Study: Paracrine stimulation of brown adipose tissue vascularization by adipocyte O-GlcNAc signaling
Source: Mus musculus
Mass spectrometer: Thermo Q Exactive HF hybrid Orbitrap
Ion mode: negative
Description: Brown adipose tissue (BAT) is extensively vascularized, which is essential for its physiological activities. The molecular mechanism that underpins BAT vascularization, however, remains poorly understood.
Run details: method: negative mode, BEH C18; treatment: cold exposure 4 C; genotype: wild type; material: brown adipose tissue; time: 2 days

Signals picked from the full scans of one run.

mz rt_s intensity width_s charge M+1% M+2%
130.0690 569 2.7e4 3 - - -
698.2929 569 1.7e4 4 - - -
702.2270 569 1.5e4 3 - - -
604.3254 569 2.0e5 3 1 26 -
570.2841 569 1.6e5 3 - - -
367.2494 569 1.3e5 3 - - -
435.2516 569 9.7e4 3 - - -
311.2590 569 5.4e4 3 - - -
552.2722 569 4.9e4 3 - - -
433.2360 569 4.1e4 3 - - -
678.2271 569 3.1e4 3 - - -
264.1602 569 3.0e4 10 - - -
380.2266 569 2.9e4 4 - - -
407.2834 569 1.3e4 6 - - -
575.2605 570 1.5e5 3 1 31 -
126.8202 570 7.8e4 3 - - -
643.2485 570 5.3e4 3 - - -
336.2544 570 3.3e4 3 - - -
299.2015 570 2.7e4 3 - - -
374.2370 570 2.3e4 3 - - -
399.2686 570 1.9e4 4 - - -
565.2317 570 1.8e4 3 - - -
287.2014 571 8.7e4 3 - - -
475.1746 571 3.7e4 7 - - -
424.1774 571 3.6e4 5 - - -
277.1224 571 2.2e4 8 - - -
397.1584 571 2.1e4 6 - - -
263.2014 571 1.7e4 5 - - -
543.1615 571 1.3e4 4 - - -
345.2434 571 1.8e5 3 1 21 -
146.9661 571 1.1e5 5 - - -
566.2890 571 4.7e4 3 - - -
329.1865 571 4.4e4 3 - - -
220.9655 571 3.9e4 4 - - -
288.9527 571 3.7e4 4 - - -
379.1560 571 3.3e4 7 1 19 -
174.0020 571 2.8e4 4 - - -
119.9470 571 2.8e4 5 - - -
504.2725 571 2.6e4 3 - - -
238.9316 571 2.3e4 4 - - -
223.0282 571 2.2e4 3 - - -
356.9404 571 2.1e4 4 - - -
462.2624 571 1.7e4 3 - - -
306.9189 571 1.5e4 3 - - -
226.9659 571 1.4e4 3 - - -
356.2054 572 1.6e5 3 - - -
404.2476 572 1.3e5 3 1 17 -
248.9603 572 1.0e5 5 - - -
415.2699 572 8.8e4 3 1 21 -
407.2025 572 7.2e4 3 - - -
239.0596 572 5.8e4 3 - - -
638.3320 572 5.2e4 3 - - -
316.9478 572 5.0e4 5 - - -
395.2440 572 3.3e4 3 - - -
367.2443 572 2.8e4 10 - - -
481.2358 572 2.1e4 3 - - -
405.2414 572 2.1e4 3 - - -
165.0409 572 1.8e4 3 - - -
898.5820 572 1.5e4 5 1 56 -
365.1403 572 1.4e4 6 - - -
546.2825 573 2.1e5 3 1 30 -
129.9758 573 8.0e4 5 - - -
102.9568 573 7.3e4 5 - - -
345.2103 573 6.9e4 3 - - -
180.9731 573 6.8e4 6 - - -
313.2496 573 5.2e4 3 - - -
313.2746 573 5.1e4 3 - - -
104.9539 573 2.8e4 5 - - -
766.5424 573 2.1e4 19 - - -
636.2545 573 1.3e4 3 - - -
321.2435 573 2.0e5 3 1 20 -
645.3055 573 1.3e5 3 - - -
606.3022 573 1.1e5 3 1 26 -
608.3202 573 1.1e5 3 - - -
447.2516 573 1.1e5 3 - - -
435.2515 573 9.9e4 3 1 25 -
387.1765 573 7.6e4 3 - - -
518.2876 573 5.1e4 3 - - -
336.1792 573 4.8e4 3 - - -
297.2070 573 3.8e4 3 - - -
455.1636 573 3.1e4 3 - - -
157.0119 573 2.8e4 7 - - -
351.1267 573 2.6e4 3 - - -
496.2670 573 2.6e4 3 - - -
478.2936 573 2.6e4 3 - - -
495.2727 573 2.2e4 3 - - -
457.2353 573 1.5e4 3 - - -
486.2623 573 1.3e4 6 - - -
379.2695 573 1.3e4 11 - - -
97.0118 573 1.3e4 5 - - -
518.2492 574 1.4e5 3 - - -
533.2877 574 1.2e5 3 - - -
680.3205 574 8.4e4 3 - - -
586.2374 574 5.1e4 2 - - -
380.2264 574 4.1e4 3 - - -
505.2944 574 3.6e4 3 - - -
204.1240 574 1.6e4 8 - - -
407.1872 575 1.6e5 7 1 17 -
626.3114 575 8.0e4 4 1 34 -
350.2699 575 5.9e4 3 - - -
383.2914 575 5.5e4 5 1 28 -
433.2358 575 5.1e4 3 - - -
369.2431 575 4.1e4 3 - - -
686.3335 575 2.7e5 3 1 39 -
337.2054 575 2.6e5 2 1 14 16
323.2592 575 1.6e5 2 1 25 -
367.2491 575 9.2e4 2 - - -
386.2372 575 5.2e4 4 - - -
341.2695 575 4.0e4 2 - - -
700.3075 575 3.6e4 7 - - -
338.7772 575 3.1e4 5 - - -
159.0664 575 2.0e4 47 - - -
410.2911 575 1.3e4 3 - - -
131.0716 576 3.1e5 3 - - -
84.8014 576 1.2e5 5 - - -
433.2593 576 1.1e5 3 1 27 -
327.2330 576 8.9e4 4 - - -
1043.6128 576 8.7e4 2 - - -
131.3225 576 8.1e4 3 - - -
342.2649 576 8.0e4 2 - - -
131.0732 576 7.3e4 3 - - -
610.3154 576 4.4e4 2 - - -
602.3098 576 4.4e4 3 - - -
596.3004 576 4.3e4 2 - - -
183.0098 576 4.3e4 4 - - -
84.8023 576 3.7e4 4 - - -
85.0523 576 2.0e4 4 - - -
656.3212 576 3.3e5 3 1 33 -
303.2327 576 1.5e5 4 1 17 -
141.3357 576 1.1e5 2 - - -
858.5364 576 9.7e4 4 1 59 -
141.0866 576 9.2e4 2 - - -
563.4247 576 6.5e4 3 - - -
554.3019 576 5.6e4 4 1 41 39
560.6455 576 3.8e4 2 - - -
90.5608 576 3.4e4 2 - - -
492.3327 576 3.2e4 2 - - -
453.2968 576 3.1e4 2 - - -
242.0798 576 2.4e4 3 - - -
564.0896 576 2.2e4 2 - - -
393.3124 576 1.6e4 2 - - -
133.0508 576 1.6e4 16 - - -
311.2227 576 1.5e4 18 - - -
154.0511 576 1.4e4 25 - - -
127.0765 576 1.3e4 5 - - -
632.3201 577 3.1e5 5 1 30 8
125.0716 577 1.6e5 2 - - -
662.3321 577 1.3e5 3 1 24 -
468.3330 577 1.0e5 2 - - -
447.2515 577 9.7e4 3 - - -
1019.6129 577 7.2e4 2 1 49 -
578.3100 577 6.6e4 4 - - -
1025.5665 577 4.5e4 2 - - -
125.0730 577 4.3e4 4 - - -
214.0485 577 4.1e4 4 - - -
325.2386 577 3.6e4 4 - - -
125.3224 577 3.2e4 2 - - -
183.0104 577 3.2e4 5 - - -
828.5782 577 3.1e4 18 - - -
586.3152 577 2.6e4 4 - - -
840.4898 577 2.3e4 2 - - -
367.2854 577 1.7e4 4 - - -
119.0715 578 2.6e5 3 - - -
638.3323 578 1.8e5 3 1 34 -
995.6135 578 1.1e5 2 1 44 -
409.3071 578 9.8e4 3 - - -
977.5673 578 6.6e4 2 - - -
119.0728 578 6.6e4 3 - - -
434.2372 578 6.5e4 2 - - -
475.5754 578 6.4e4 2 - - -
119.3223 578 5.6e4 3 - - -
562.3157 578 5.5e4 3 - - -
460.5979 578 4.7e4 2 - - -
816.4880 578 4.4e4 3 1 47 -
476.9874 578 3.5e4 2 - - -
325.2746 578 3.1e4 4 - - -
281.2395 578 1.7e4 5 - - -
183.0663 578 1.3e4 6 - - -
544.2647 578 2.9e5 2 1 25 -
522.2830 578 2.8e5 3 1 23 -
115.3187 578 1.7e5 3 - - -
568.2661 578 1.2e5 4 1 32 -
529.2537 578 9.8e4 2 - - -
115.3200 578 4.9e4 2 - - -
612.2544 578 4.9e4 2 - - -
415.2255 578 4.5e4 2 - - -
115.5696 578 3.6e4 2 - - -
461.9434 578 2.7e4 2 - - -
199.0976 578 2.2e4 44 - - -
213.1132 578 1.8e4 12 - - -
136.0405 578 1.6e4 65 - - -
141.0195 578 1.3e4 532 - - -
533.2877 579 9.5e4 3 1 28 -
367.2312 579 8.2e4 6 - - -
299.2013 579 7.7e4 3 - - -
832.6013 579 2.0e4 6 - - -
365.2309 579 3.1e5 2 - - -
496.2675 579 2.8e5 2 1 22 -
74.3122 579 2.5e5 2 - - -
608.3201 579 2.1e5 4 1 32 -
408.2519 579 2.0e5 2 1 17 -
680.3207 579 1.2e5 2 - - -
333.2202 579 1.1e5 2 - - -
127.3241 579 7.4e4 2 - - -
74.3129 579 7.3e4 2 - - -
356.2265 579 6.7e4 2 - - -
74.5630 579 4.9e4 2 - - -
309.2432 579 4.3e4 4 - - -
660.2535 579 3.9e4 4 - - -
369.2452 579 3.3e4 3 - - -
335.2173 579 2.8e4 2 - - -
171.0664 579 2.6e4 51 - - -
236.1051 579 2.4e4 3 - - -
606.3415 579 2.3e4 2 - - -
482.2936 579 1.8e4 3 - - -
302.9879 579 1.6e4 6 - - -
215.1650 579 1.5e4 3 - - -
74.5637 579 1.4e4 2 - - -
120.8201 580 7.7e4 2 - - -
552.3087 580 5.7e4 3 - - -
239.2015 580 5.3e4 6 - - -
458.2676 580 4.8e4 2 - - -
297.5887 580 4.7e4 2 - - -
603.3203 580 3.8e4 3 - - -
185.0820 580 2.9e4 21 - - -
196.0371 580 2.4e4 10 - - -
720.3158 580 1.9e4 2 - - -
269.1308 580 1.7e4 2 - - -
381.2315 581 2.4e5 2 - - -
526.3133 581 1.2e5 2 1 35 54
580.3259 581 7.8e4 3 - - -
525.0958 581 7.6e4 3 - - -
356.2807 581 5.4e4 3 - - -
527.6105 581 5.1e4 3 - - -
552.3295 581 2.4e4 3 - - -
169.0872 581 1.6e4 4 - - -
131.3225 581 1.9e5 3 - - -
986.5558 581 1.2e5 2 1 63 -
450.3229 581 8.2e4 3 - - -
525.0871 581 7.7e4 3 - - -
529.2797 581 5.6e4 5 - - -
151.0401 581 1.6e4 4 - - -
255.1964 581 1.4e4 20 - - -
126.0310 581 1.3e4 12 - - -
1025.5664 582 1.2e5 2 1 51 -
1043.6126 582 1.2e5 3 1 87 -
572.3006 582 1.1e5 2 1 38 -
523.4660 582 9.9e4 3 - - -
391.2702 582 7.7e4 3 - - -
302.9841 582 6.6e4 6 - - -
464.2767 582 5.7e4 4 - - -
187.1340 582 2.2e4 9 - - -
325.2172 582 2.7e5 4 1 22 -
141.3357 582 1.9e5 3 - - -
1019.6131 582 1.8e5 3 1 74 -
141.0866 582 1.7e5 3 - - -
614.3481 582 1.4e5 2 - - -
499.5212 582 1.2e5 4 - - -
568.2660 582 1.0e5 5 - - -
125.0730 582 1.0e5 3 - - -
303.2327 582 9.6e4 3 - - -
125.3224 582 9.4e4 2 - - -
565.2475 582 8.9e4 3 - - -
224.0692 582 8.3e4 2 - - -
208.2473 582 6.5e4 6 - - -
1001.5665 582 6.3e4 4 1 66 -
554.3019 582 6.1e4 5 - - -
112.0517 582 4.9e4 86 - - -
368.2807 582 4.5e4 2 - - -
501.0417 582 4.3e4 5 - - -
581.3221 582 3.7e4 8 - - -
127.0151 582 2.5e4 19 - - -
148.0439 582 2.4e4 8 - - -
563.4242 583 2.0e5 3 - - -
538.2934 583 1.6e5 3 1 17 -
565.2334 583 1.1e5 2 - - -
560.6443 583 8.6e4 2 - - -
562.3154 583 7.4e4 4 - - -
301.5692 583 6.9e4 2 - - -
257.2272 583 6.3e4 3 - - -
233.2274 583 5.1e4 3 - - -
111.0200 583 4.6e4 336 - - -
995.6144 583 3.0e5 2 1 63 -
75.3056 583 2.9e5 3 - - -
632.3193 583 2.7e5 5 1 30 -
475.5746 583 2.2e5 2 - - -
977.5670 583 1.7e5 2 1 41 -
476.9777 583 1.0e5 3 3 47 -
75.3063 583 8.5e4 2 - - -
369.2049 583 8.4e4 4 - - -
196.0380 583 7.3e4 5 - - -
302.9866 583 6.8e4 3 - - -
75.5565 583 6.5e4 2 - - -
214.0486 583 4.1e4 5 - - -
273.2068 583 3.0e4 2 - - -
284.2674 583 2.3e4 10 - - -
99.0084 583 2.2e4 8 - - -
172.0981 583 2.0e4 26 - - -
189.0769 583 1.9e4 10 - - -
119.0728 584 1.9e5 3 - - -
119.3223 584 1.7e5 3 - - -
514.2931 584 1.5e5 3 1 30 -
276.9043 584 1.3e5 3 - - -
425.2578 584 9.1e4 2 - - -
562.2611 584 9.0e4 2 - - -
339.2539 584 8.8e4 13 - - -
152.9960 584 6.7e4 8 - - -
277.5281 584 5.3e4 3 - - -
119.3237 584 4.7e4 2 - - -
740.5251 584 3.7e4 8 - - -
414.3226 584 3.4e4 4 - - -
199.1339 584 3.1e4 3 - - -
569.2700 584 2.9e4 6 - - -
368.2345 584 2.1e4 2 - - -
347.2591 585 1.7e5 2 1 21 -
326.2699 585 1.6e5 2 - - -
323.2228 585 1.2e5 3 1 18 -
610.2624 585 1.1e5 3 1 42 -
606.3416 585 1.1e5 2 - - -
356.2264 585 9.1e4 2 - - -
127.3241 585 8.5e4 2 - - -
377.1424 585 4.8e4 4 - - -
417.2104 585 4.5e4 5 - - -
201.1132 585 3.6e4 16 - - -
269.1311 585 2.9e4 2 - - -
327.2904 585 2.4e4 3 - - -
337.2053 585 2.2e4 2 - - -
231.9317 585 2.2e4 3 - - -
140.0355 585 2.1e4 13 - - -
225.1859 585 1.9e4 9 - - -
84.8015 585 1.5e4 3 - - -
422.2296 585 1.5e4 4 - - -
612.2545 585 1.7e5 2 1 24 -
369.2644 585 1.5e5 2 - - -
285.2431 585 1.2e5 3 - - -
577.2762 585 1.1e5 2 - - -
382.2420 585 8.7e4 2 - - -
586.2612 585 4.8e4 5 - - -
700.3075 585 3.9e4 3 - - -
680.2429 585 3.4e4 3 - - -
199.0976 585 2.4e4 9 - - -
387.2309 585 2.2e4 2 - - -
118.0510 585 2.1e4 25 - - -
343.9946 585 1.7e4 8 - - -
215.1651 585 1.6e4 8 - - -
593.2688 585 1.5e4 3 - - -
351.2540 586 3.3e5 3 1 22 -
299.2589 586 2.5e5 3 1 20 -
490.2932 586 1.9e5 3 1 28 -
289.2170 586 1.6e5 3 1 20 -
434.2676 586 1.2e5 3 1 23 -
413.1922 586 9.1e4 3 - - -
658.3348 586 5.6e4 2 1 35 -
647.3209 586 5.3e4 2 - - -
338.2699 586 4.7e4 3 - - -
382.2962 586 4.6e4 3 - - -
481.1791 586 2.7e4 3 - - -
609.4940 586 1.6e4 3 - - -
157.0507 586 1.5e4 7 - - -
535.3032 586 3.1e5 3 1 27 -
552.3295 586 9.3e4 3 1 27 -
378.3012 586 4.9e4 3 - - -
362.1949 586 4.0e4 3 - - -
386.2911 586 2.6e4 3 - - -
373.2598 586 2.3e4 4 - - -
572.2994 587 1.1e5 3 - - -
391.2464 587 8.2e4 3 - - -
676.3079 587 7.6e4 3 - - -
530.3008 587 4.9e4 3 - - -
475.3273 587 3.8e4 3 - - -
135.0848 587 3.6e4 2 - - -
506.2884 587 2.2e4 3 - - -
178.0510 587 1.7e4 9 - - -
638.2695 587 1.5e4 6 - - -
571.2860 587 1.4e4 4 - - -
614.3476 588 2.3e5 3 1 34 -
464.2780 588 1.8e5 3 1 27 -
681.2986 588 4.2e4 4 1 40 -
157.0119 588 3.9e4 3 - - -
682.3358 588 2.2e4 3 - - -
165.9791 588 1.9e5 15 1 7 -
480.2729 588 5.4e4 3 - - -
655.4219 588 5.1e4 3 - - -
146.9660 588 3.8e4 6 - - -
594.2809 589 1.2e5 3 1 30 -
115.9207 589 1.2e5 7 - - -
406.2518 589 1.1e5 3 - - -
129.9759 589 8.9e4 6 - - -
407.2562 589 7.4e4 3 1 22 -
376.2525 589 4.4e4 3 - - -
662.2694 589 3.9e4 3 - - -
503.3156 589 2.8e4 3 - - -
238.9316 589 2.3e4 2 - - -
119.9470 589 1.6e4 5 - - -
487.2824 590 3.2e5 3 1 29 -
321.2103 590 3.0e5 3 - - -
248.9604 590 2.0e5 3 - - -
180.9731 590 1.2e5 4 - - -
316.9478 590 9.7e4 3 - - -
174.9561 590 8.9e4 8 - - -
